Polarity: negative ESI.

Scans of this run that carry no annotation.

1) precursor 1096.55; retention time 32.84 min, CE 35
strong (>30%): 1050.28
weak (<5%): 1048.34

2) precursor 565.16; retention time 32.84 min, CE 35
strong (>30%): 270.97
medium (5-30%): 272.00 445.08

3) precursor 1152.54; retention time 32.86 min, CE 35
strong (>30%): 1106.21

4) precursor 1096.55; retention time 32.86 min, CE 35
strong (>30%): 1050.30
medium (5-30%): 1048.27 1049.69

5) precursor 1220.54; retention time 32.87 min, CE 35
strong (>30%): 1174.08

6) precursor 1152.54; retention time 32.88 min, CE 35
strong (>30%): 1106.27

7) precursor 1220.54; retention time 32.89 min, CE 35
strong (>30%): 1174.14
weak (<5%): 1106.36

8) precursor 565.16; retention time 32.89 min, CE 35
strong (>30%): 271.00
medium (5-30%): 271.97 445.13

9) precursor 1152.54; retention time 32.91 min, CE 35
strong (>30%): 1106.23

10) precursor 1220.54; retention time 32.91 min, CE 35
strong (>30%): 1174.15

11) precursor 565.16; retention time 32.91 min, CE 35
strong (>30%): 271.00
medium (5-30%): 272.00 445.11

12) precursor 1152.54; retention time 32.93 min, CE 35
strong (>30%): 1106.19

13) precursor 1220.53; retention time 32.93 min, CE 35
strong (>30%): 1174.11

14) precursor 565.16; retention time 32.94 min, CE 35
strong (>30%): 271.02
medium (5-30%): 272.07 445.04

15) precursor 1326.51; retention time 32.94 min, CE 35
strong (>30%): 1106.24
medium (5-30%): 944.33 974.29 1107.28

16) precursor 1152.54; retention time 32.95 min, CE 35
strong (>30%): 1106.24

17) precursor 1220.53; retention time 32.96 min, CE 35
strong (>30%): 1174.24
medium (5-30%): 1173.62

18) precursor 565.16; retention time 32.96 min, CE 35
strong (>30%): 271.02
medium (5-30%): 271.99 445.02

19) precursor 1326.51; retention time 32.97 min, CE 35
strong (>30%): 1106.22
medium (5-30%): 944.27 974.28 1107.29

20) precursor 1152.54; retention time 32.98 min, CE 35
strong (>30%): 1106.25

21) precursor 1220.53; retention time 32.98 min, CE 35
strong (>30%): 1174.12

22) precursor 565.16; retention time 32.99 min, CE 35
strong (>30%): 271.05
medium (5-30%): 272.06 445.07

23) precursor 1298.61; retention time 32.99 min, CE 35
strong (>30%): 1252.33
weak (<5%): 1250.14 1251.15

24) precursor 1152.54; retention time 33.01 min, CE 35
strong (>30%): 1106.21

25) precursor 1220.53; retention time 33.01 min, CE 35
strong (>30%): 1174.08

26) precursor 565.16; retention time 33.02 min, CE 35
strong (>30%): 271.02
medium (5-30%): 272.08 445.04

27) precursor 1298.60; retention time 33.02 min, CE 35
strong (>30%): 1252.22
weak (<5%): 1250.19

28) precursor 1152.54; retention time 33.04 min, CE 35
strong (>30%): 1106.29

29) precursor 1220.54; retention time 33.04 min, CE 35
strong (>30%): 1174.09

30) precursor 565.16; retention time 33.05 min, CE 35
strong (>30%): 270.99
medium (5-30%): 271.98 445.01

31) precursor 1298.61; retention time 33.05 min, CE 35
strong (>30%): 1252.24
medium (5-30%): 1250.28

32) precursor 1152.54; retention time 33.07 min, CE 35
strong (>30%): 1106.25

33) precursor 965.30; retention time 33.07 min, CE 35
strong (>30%): 741.07 742.16
medium (5-30%): 609.10 723.11 724.14 903.16 904.21 905.13 906.20 947.11 948.06
weak (<5%): 300.97 663.28

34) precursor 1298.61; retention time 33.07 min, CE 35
strong (>30%): 1252.27
medium (5-30%): 1250.21 1251.15
weak (<5%): 1232.39

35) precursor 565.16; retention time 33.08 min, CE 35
strong (>30%): 271.00
medium (5-30%): 272.07 445.07

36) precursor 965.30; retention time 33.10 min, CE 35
strong (>30%): 741.07
medium (5-30%): 609.04 723.02 724.14 742.16 903.16 904.35 905.16 906.26 947.10 948.15
weak (<5%): 301.05 663.15

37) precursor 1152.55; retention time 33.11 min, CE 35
strong (>30%): 1106.24

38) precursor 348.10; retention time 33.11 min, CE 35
strong (>30%): 206.96 304.01
medium (5-30%): 290.94 305.04
weak (<5%): 208.04

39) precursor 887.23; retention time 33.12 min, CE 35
strong (>30%): 741.08 742.10
medium (5-30%): 723.11
weak (<5%): 724.06

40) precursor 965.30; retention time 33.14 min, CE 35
strong (>30%): 741.06 742.09
medium (5-30%): 609.08 723.07 724.02 903.07 904.33 905.15 906.21 947.08 948.20
weak (<5%): 301.08 663.13

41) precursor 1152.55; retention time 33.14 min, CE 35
strong (>30%): 1106.19

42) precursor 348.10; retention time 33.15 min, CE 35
strong (>30%): 206.96 303.98
medium (5-30%): 290.84 305.12
weak (<5%): 208.03

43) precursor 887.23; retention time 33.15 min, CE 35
strong (>30%): 741.07 742.06
medium (5-30%): 723.08

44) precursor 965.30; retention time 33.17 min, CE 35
strong (>30%): 741.07
medium (5-30%): 609.18 723.05 724.04 742.18 903.13 904.06 905.10 906.15 947.07 948.09
weak (<5%): 301.07 663.18

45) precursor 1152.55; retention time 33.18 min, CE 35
strong (>30%): 1106.15

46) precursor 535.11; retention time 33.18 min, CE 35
strong (>30%): 491.01
medium (5-30%): 287.00
weak (<5%): 504.08

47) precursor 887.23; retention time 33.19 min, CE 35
strong (>30%): 741.10 742.13
medium (5-30%): 723.10

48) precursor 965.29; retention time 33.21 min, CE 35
strong (>30%): 741.09 742.13
medium (5-30%): 609.08 723.01 724.09 903.09 904.23 905.14 906.17 947.09 948.12
weak (<5%): 301.05 663.07

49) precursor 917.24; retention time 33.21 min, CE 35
strong (>30%): 741.12
medium (5-30%): 723.08 742.10 755.12
weak (<5%): 724.04

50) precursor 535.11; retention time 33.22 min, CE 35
strong (>30%): 491.02
weak (<5%): 287.07 504.08

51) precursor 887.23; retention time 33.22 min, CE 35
strong (>30%): 741.09 742.10
medium (5-30%): 723.06

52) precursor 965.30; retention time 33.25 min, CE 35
strong (>30%): 741.09
medium (5-30%): 609.10 723.02 724.09 742.14 903.05 904.29 905.10 906.17 947.08 948.22
weak (<5%): 301.11 663.10

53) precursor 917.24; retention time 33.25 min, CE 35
strong (>30%): 741.05 742.17
medium (5-30%): 723.10 724.07 755.07

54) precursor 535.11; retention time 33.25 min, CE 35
strong (>30%): 490.98
medium (5-30%): 287.08
weak (<5%): 504.06

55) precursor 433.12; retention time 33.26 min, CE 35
strong (>30%): 270.96
medium (5-30%): 272.08

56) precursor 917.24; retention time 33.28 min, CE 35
strong (>30%): 741.08
medium (5-30%): 723.06 742.15 755.04
weak (<5%): 724.17

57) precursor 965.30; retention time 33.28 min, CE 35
strong (>30%): 741.05 742.07 947.03
medium (5-30%): 301.02 609.06 723.08 724.20 903.15 904.40 905.15 906.14 948.13
weak (<5%): 663.25 823.13

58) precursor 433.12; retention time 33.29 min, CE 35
strong (>30%): 271.00
weak (<5%): 272.08

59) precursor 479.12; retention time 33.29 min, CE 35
strong (>30%): 433.01
medium (5-30%): 291.01 315.10 387.93 431.88 434.17

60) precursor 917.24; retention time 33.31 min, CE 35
strong (>30%): 741.05 742.06
medium (5-30%): 723.09 724.06
weak (<5%): 755.12
